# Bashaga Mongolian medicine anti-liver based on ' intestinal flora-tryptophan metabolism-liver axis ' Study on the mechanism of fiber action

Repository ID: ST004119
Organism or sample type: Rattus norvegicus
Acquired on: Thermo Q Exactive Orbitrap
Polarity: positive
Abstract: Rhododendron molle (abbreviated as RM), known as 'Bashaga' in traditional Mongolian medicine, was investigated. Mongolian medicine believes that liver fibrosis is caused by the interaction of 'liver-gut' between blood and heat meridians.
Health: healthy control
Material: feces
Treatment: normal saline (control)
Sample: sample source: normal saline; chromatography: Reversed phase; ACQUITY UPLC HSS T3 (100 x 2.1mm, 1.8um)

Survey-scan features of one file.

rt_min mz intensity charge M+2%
0.72 128.9511 3.7e6 - -
1.01 105.0038 3.3e7 1 17
1.01 125.9866 1.9e7 1 1
1.01 146.1654 1.0e7 1 -
1.01 102.9708 4.8e6 - -
1.01 141.0511 3.1e6 - -
1.04 128.0196 4.5e8 1 14
1.04 110.0092 2.5e8 1 14
1.04 218.9839 1.6e8 1 28
1.04 241.9998 9.3e7 1 27
1.04 151.0355 8.2e7 1 14
1.04 129.0204 5.7e7 1 3
1.04 200.9733 4.2e7 1 26
1.04 100.0249 3.4e7 1 20
1.04 146.0300 3.2e7 1 17
1.04 111.0100 3.1e7 1 3
1.04 216.9509 2.6e7 1 13
1.04 223.9892 1.5e7 1 25
1.04 123.0407 1.5e7 1 13
1.04 234.9614 1.5e7 1 16
1.04 152.0363 1.1e7 1 9
1.04 232.9232 8.0e6 1 14
1.04 286.9587 7.9e6 - -
1.04 143.9971 7.4e6 - -
1.04 118.0353 7.0e6 1 20
1.04 132.9984 6.7e6 1 16
1.04 265.0158 6.0e6 1 28
1.04 400.9392 5.9e6 - -
1.04 257.9773 5.5e6 1 17
1.04 255.9391 5.3e6 1 13
1.04 169.0460 5.2e6 - -
1.04 101.0257 4.9e6 1 -
1.04 147.0308 4.7e6 - -
1.04 198.9403 4.7e6 - -
1.04 106.0046 4.6e6 - -
1.04 239.9668 4.3e6 1 -
1.04 182.9625 4.0e6 1 -
1.04 288.9560 3.8e6 1 15
1.04 401.9401 3.8e6 - -
1.04 402.9365 3.8e6 1 -
1.04 123.0142 3.7e6 1 19
1.04 287.9594 3.6e6 - -
1.04 190.9889 3.4e6 - -
1.04 250.9336 3.4e6 1 13
1.04 261.0056 3.4e6 1 19
1.04 273.9496 3.3e6 1 17
1.04 156.0143 3.2e6 1 18
1.04 268.9480 3.1e6 - -
1.04 147.0253 3.0e6 - -
1.04 114.9880 2.9e6 - -
1.04 222.9789 2.8e6 - -
1.04 142.0352 2.6e6 - -
1.04 304.9692 2.5e6 1 42
1.04 372.9441 2.4e6 - -
1.04 416.9169 2.4e6 - -
1.08 129.1389 2.3e6 - -
1.11 147.1130 1.4e7 - -
1.11 130.0865 8.2e6 1 -
1.14 188.1761 1.4e7 1 -
1.14 189.1601 2.4e6 1 -
1.14 309.1659 2.2e6 1 -
1.18 209.1288 8.1e6 - -
1.18 171.1495 2.8e6 1 -
1.18 156.0771 2.3e6 1 -
1.25 104.1076 1.9e7 1 -
1.25 175.1193 1.0e7 1 -
1.29 203.0530 2.1e7 1 -
1.29 219.0269 1.2e7 - -
1.29 164.1285 1.1e7 1 -
1.29 319.1615 8.9e6 1 -
1.29 120.0660 8.5e6 - -
1.29 270.9669 4.7e6 - -
1.29 289.1510 3.4e6 - -
1.29 152.0709 3.3e6 - -
1.29 249.0459 3.3e6 - -
1.29 169.0975 3.2e6 - -
1.29 187.1445 2.5e6 - -
1.29 147.0767 2.4e6 - -
1.29 132.0659 2.3e6 - -
1.29 189.1349 2.2e6 - -
1.32 148.0607 8.9e7 1 -
1.32 159.0768 3.8e7 1 -
1.32 176.1033 3.5e7 1 -
1.32 130.0503 3.3e7 1 -
1.32 204.0870 1.6e7 1 -
1.32 381.0798 1.2e7 - -
1.32 280.9958 8.7e6 1 9
1.32 451.0306 7.3e6 1 32
1.32 258.1104 5.6e6 - -
1.32 206.1027 5.3e6 1 -
1.32 174.9692 4.8e6 - -
1.32 231.1455 4.6e6 - -
1.32 102.0556 4.6e6 - -
1.32 399.1450 4.3e6 - -
1.32 294.0036 4.0e6 - -
1.32 198.0976 3.5e6 - -
1.32 164.0921 3.4e6 - -
1.32 134.0815 3.4e6 - -
1.32 132.1135 3.3e6 - -
1.32 115.0871 3.3e6 - -
1.32 146.0815 3.1e6 - -
1.32 298.0624 2.8e6 - -
1.32 208.0307 2.8e6 - -
1.32 234.9903 2.6e6 - -
1.32 113.0715 2.3e6 - -
1.32 200.0445 2.2e6 - -
1.32 180.0870 2.2e6 - -
1.35 242.1138 6.9e6 - -
1.39 112.0511 3.1e7 - -
1.39 246.1816 1.9e7 1 -
1.39 162.1128 1.0e7 1 -
1.39 265.1121 5.6e6 - -
1.39 148.0971 5.0e6 - -
1.39 202.0713 4.6e6 - -
1.39 176.1284 2.5e6 - -
1.39 122.0717 2.2e6 - -
1.39 175.1081 2.2e6 - -
1.39 265.0009 2.2e6 - -
1.42 365.1059 7.9e6 1 -
1.42 145.0499 5.8e6 1 -
1.42 250.9852 5.3e6 1 -
1.42 225.1237 4.4e6 1 -
1.42 289.0571 4.3e6 2 -
1.42 178.1077 4.1e6 - -
1.42 127.0394 3.2e6 1 -
1.42 192.9798 3.0e6 - -
1.42 274.0517 2.9e6 - -
1.42 174.0765 2.4e6 - -
1.46 116.0711 4.0e7 1 -
1.46 118.0867 3.4e7 1 -
1.46 360.1504 1.3e7 1 -
1.46 325.1133 1.1e7 1 -
1.46 370.0837 9.7e6 2 -
1.46 443.0488 8.4e6 1 -
1.46 541.1421 8.1e6 - -
1.46 132.1023 6.3e6 - -
1.46 186.0765 4.6e6 - -
1.46 146.1179 4.2e6 - -
1.46 222.0976 3.7e6 - -
1.46 175.0717 3.3e6 - -
1.46 163.0604 2.8e6 - -
1.46 144.0658 2.7e6 - -
1.46 160.0971 2.6e6 - -
1.46 739.1588 2.5e6 - -
1.46 168.0658 2.3e6 - -
1.49 138.0552 7.1e6 1 -
1.53 148.1335 4.5e8 1 -
1.53 141.0661 3.6e7 1 -
1.53 149.1368 3.4e7 1 -
1.53 176.0921 9.2e6 - -
1.53 130.0866 5.9e6 - -
1.53 189.1237 4.2e6 - -
1.53 276.1194 4.0e6 - -
1.53 140.0709 3.4e6 - -
1.53 451.1100 3.2e6 - -
1.53 182.0564 3.0e6 - -
1.53 219.0979 3.0e6 - -
1.53 190.1077 2.8e6 - -
1.53 266.1601 2.5e6 - -
1.53 202.0825 2.4e6 - -
1.53 290.1349 2.4e6 - -
1.53 246.1088 2.4e6 - -
1.53 160.1335 2.2e6 - -
1.53 203.1506 2.2e6 - -
1.53 303.1190 2.1e6 - -
1.53 154.0501 2.1e6 - -
1.53 161.0924 2.1e6 - -
1.56 559.0962 2.7e6 - -
1.60 184.0720 2.2e6 - -
1.84 141.9589 9.0e7 1 3
1.84 159.9695 4.2e7 1 8
1.84 113.9642 2.9e7 - -
1.84 139.9636 5.6e6 - -
1.84 128.9511 3.8e6 1 -
1.84 118.9431 3.8e6 - -
1.84 264.8732 3.7e6 - -
1.84 200.9727 3.4e6 1 -
1.84 157.9742 2.6e6 - -
1.84 130.9668 2.4e6 - -
1.98 118.0867 1.4e7 1 -
2.05 295.0114 3.6e6 1 -
2.08 132.1022 3.1e6 1 -
2.08 160.1335 2.5e6 - -
2.12 136.0621 1.3e8 1 -
2.12 290.1349 6.6e6 1 -
2.12 246.1339 5.4e6 1 -
2.12 186.0876 5.2e6 - -
2.12 264.1444 5.1e6 1 -
2.12 137.0592 2.2e6 - -
2.12 130.0866 2.1e6 1 -
2.12 146.1178 2.1e6 1 -
2.16 113.0351 1.6e7 1 -
2.16 238.1553 3.7e6 1 -
2.16 212.9596 3.1e6 - -
2.16 174.1128 2.6e6 1 -
2.23 150.0586 1.3e7 1 -
2.23 155.0817 7.8e6 1 -
2.23 133.0321 4.3e6 1 -
2.23 137.0712 3.2e6 1 -
2.26 124.0397 9.1e7 - -
2.26 139.0504 1.4e7 1 1
2.30 158.9617 3.0e6 - -
2.34 112.0511 2.4e6 - -
2.37 155.9747 2.2e6 - -
2.40 141.9589 5.7e7 - -
2.40 131.9746 4.1e6 - -
2.43 137.0461 1.1e8 1 -
2.43 153.0410 4.1e7 1 -
2.43 170.0815 1.3e7 1 -
2.43 146.1178 1.0e7 1 -
2.43 176.1285 6.6e6 - -
2.43 299.1606 6.0e6 1 -
2.43 230.1867 5.8e6 - -
2.43 260.1246 5.4e6 1 -
2.43 259.1293 5.3e6 1 13
2.43 152.0710 4.2e6 - -
2.43 156.0658 4.1e6 - -
2.43 204.0871 3.9e6 - -
2.43 160.0608 3.7e6 - -
2.43 192.1599 3.6e6 - -
2.43 236.1132 3.1e6 - -
2.43 250.1554 2.8e6 - -
2.43 363.1403 2.7e6 - -
2.43 144.1022 2.3e6 - -
2.43 232.1547 2.2e6 - -
2.43 188.0921 2.1e6 - -
2.43 220.1007 2.1e6 - -
2.43 244.1185 2.1e6 - -
2.47 182.0816 2.2e7 1 -
2.47 230.1391 4.5e6 - -
2.47 247.1293 4.2e6 1 -
2.47 138.0552 3.5e6 - -
2.47 272.1245 3.4e6 1 9
2.47 204.1347 3.3e6 - -
2.47 274.0925 2.6e6 - -
2.47 200.1033 2.5e6 - -
2.47 248.1496 2.4e6 - -
2.47 329.1711 2.3e6 - -
2.47 234.1340 2.3e6 - -
2.50 174.1241 1.2e7 - -
2.50 209.1288 9.3e6 1 -
2.50 136.0621 9.0e6 1 -
2.50 136.0760 8.4e6 - -
2.50 252.1095 8.3e6 - -
2.50 165.0550 6.1e6 - -
2.50 152.0570 3.8e6 - -
2.50 268.1044 3.7e6 - -
2.50 239.1393 3.6e6 1 -
2.50 230.1139 3.1e6 - -
2.50 123.0445 3.0e6 - -
2.50 267.1344 2.5e6 - -
2.50 240.0870 2.2e6 - -
2.50 172.1084 2.2e6 - -
2.50 186.0765 2.1e6 - -
2.54 196.0973 6.3e7 1 -
2.54 276.1082 5.7e6 - -
2.54 261.1449 4.5e6 - -
2.54 227.1393 2.4e6 - -
2.54 194.1181 2.2e6 - -
2.57 132.1023 8.8e7 1 -
2.57 184.0608 9.6e6 1 -
2.57 180.1023 2.8e6 - -
2.57 166.0503 2.5e6 - -
2.57 355.1869 2.4e6 1 -
2.57 212.0922 2.4e6 - -
2.61 150.0917 1.3e7 1 -
2.61 210.1129 7.2e6 1 -
2.61 127.0507 3.6e6 - -
2.61 215.1395 2.5e6 - -
2.64 269.1499 5.2e6 1 -
2.64 324.1810 4.4e6 - -
2.64 217.1551 2.9e6 - -
2.64 251.1394 2.2e6 - -
2.68 113.9642 2.5e7 1 -
2.68 182.9856 8.5e6 1 -
2.68 248.1145 2.6e6 - -
2.71 166.0867 6.1e7 - -
2.71 120.0813 5.9e7 1 -
2.71 226.1078 3.2e7 1 -
2.71 223.1445 1.0e7 1 -
2.71 336.1558 5.7e6 1 -
2.71 219.1344 2.1e6 - -
2.75 220.1184 1.2e7 - -
2.75 346.1654 6.1e6 1 -
2.75 228.0507 5.1e6 - -
2.75 283.1657 3.5e6 1 -
2.75 233.1500 2.9e6 - -
2.75 265.1551 2.1e6 - -
2.79 229.1551 6.8e6 1 -
2.79 128.1438 2.7e6 - -
2.82 271.1656 4.0e7 1 -
2.82 237.1601 3.7e6 1 -
2.82 158.0816 3.5e6 - -
2.86 295.1657 2.2e7 1 -
2.86 208.0608 6.0e6 - -
2.86 240.1234 6.0e6 - -
2.86 231.1707 6.0e6 1 -
2.86 261.1449 3.2e6 - -
2.89 188.0710 1.1e7 - -
2.89 205.0976 4.7e6 - -
2.89 311.1605 2.8e6 1 -
2.89 297.1813 2.7e6 - -
2.93 325.1762 2.1e7 1 -
2.93 310.1476 4.8e6 - -
2.93 197.1289 4.0e6 - -
2.93 309.1813 3.6e6 1 -
2.93 234.1241 2.6e6 - -
2.93 385.1763 2.6e6 - -
2.93 256.1911 2.4e6 - -
2.96 180.1023 3.3e6 - -
3.03 245.1864 5.9e6 1 -
3.03 302.1966 4.6e6 - -
3.03 165.0550 3.8e6 - -
3.03 278.1966 2.8e6 1 -
3.03 144.0811 2.1e6 - -
3.07 162.0552 1.0e8 1 -
3.07 208.0608 1.0e8 1 -
3.07 190.0502 4.1e7 1 -
3.07 122.0969 3.9e7 1 -
3.07 258.2067 1.1e7 - -
3.07 172.5203 9.4e6 2 -
3.07 138.0552 6.7e6 - -
3.07 469.0334 6.7e6 - -
3.07 303.0066 6.4e6 1 -
3.07 275.1393 6.3e6 - -
3.07 230.0427 5.6e6 - -
3.07 194.1179 2.2e6 - -
3.07 307.9855 2.2e6 - -
3.10 231.1130 3.3e6 1 -
3.10 134.0603 2.9e6 - -
3.17 130.1594 2.6e8 1 -
3.17 131.1627 2.3e7 - -
3.17 269.1750 9.8e6 - -
3.17 279.1706 3.6e6 1 -
3.17 333.1336 2.2e6 - -
3.21 235.1696 3.2e6 1 -
3.24 135.1172 1.0e7 1 -
3.24 149.0237 7.2e6 1 -
3.24 227.1281 5.8e6 1 -
3.24 195.1384 5.7e6 - -
3.24 179.0706 5.2e6 - -
3.24 306.1914 4.6e6 - -
3.24 163.1120 4.1e6 - -
3.24 213.1488 4.0e6 - -
3.24 191.1070 3.4e6 - -
3.24 326.1053 3.3e6 - -
3.24 209.1176 3.1e6 - -
3.24 121.1016 2.8e6 - -
3.24 637.2871 2.6e6 1 -
3.28 154.9905 3.7e7 1 -
3.28 566.4282 2.2e7 1 6
3.28 588.4099 1.7e7 1 7
3.28 283.7178 7.5e6 2 -
3.28 340.0847 4.2e6 - -
3.28 462.2889 2.7e6 1 -
3.28 118.0656 2.6e6 - -
3.28 336.2383 2.4e6 - -
3.28 365.2331 2.3e6 1 -
3.28 152.9952 2.2e6 - -
3.31 679.5117 5.5e7 1 9
3.31 340.2598 5.0e7 2 -
3.31 701.4935 4.6e7 1 -
3.31 192.0658 3.5e7 1 -
3.31 468.3075 6.0e6 1 -
3.31 193.1227 5.0e6 1 -
3.31 198.1280 3.3e6 - -
3.31 484.3022 2.9e6 1 -
3.35 396.8019 6.1e7 2 -
3.35 146.0603 4.2e7 1 -
3.35 453.3440 3.2e7 2 -
3.35 814.5777 2.8e7 1 13
3.35 792.5957 2.8e7 1 11
3.35 927.6620 9.7e6 1 16
3.35 905.6801 7.0e6 1 15
3.35 174.0553 6.2e6 - -
3.35 128.0498 4.4e6 - -
3.35 211.1332 4.3e6 1 -
3.35 423.7615 3.4e6 2 -
3.35 179.1069 3.2e6 - -
3.35 225.1124 3.1e6 - -
3.35 395.2911 3.0e6 - -
3.35 302.5651 2.9e6 - -
3.35 164.5229 2.8e6 - -
3.35 133.1015 2.7e6 - -
3.35 480.3037 2.3e6 2 -
3.35 287.0116 2.2e6 - -
3.38 509.8863 1.1e7 2 -
3.38 235.1080 4.9e6 - -
3.38 338.0689 3.2e6 - -
3.38 394.2803 2.1e6 - -
3.42 364.2333 6.4e6 - -
3.42 203.1434 3.7e6 - -
3.42 249.1488 3.6e6 - -
3.42 159.1171 3.4e6 - -
3.42 267.1594 3.4e6 - -
3.42 450.2967 2.1e6 1 -
3.45 595.3493 8.1e7 1 -
3.45 218.2118 2.3e7 1 -
3.45 262.2380 8.7e6 1 -
3.45 164.0708 6.7e6 - -
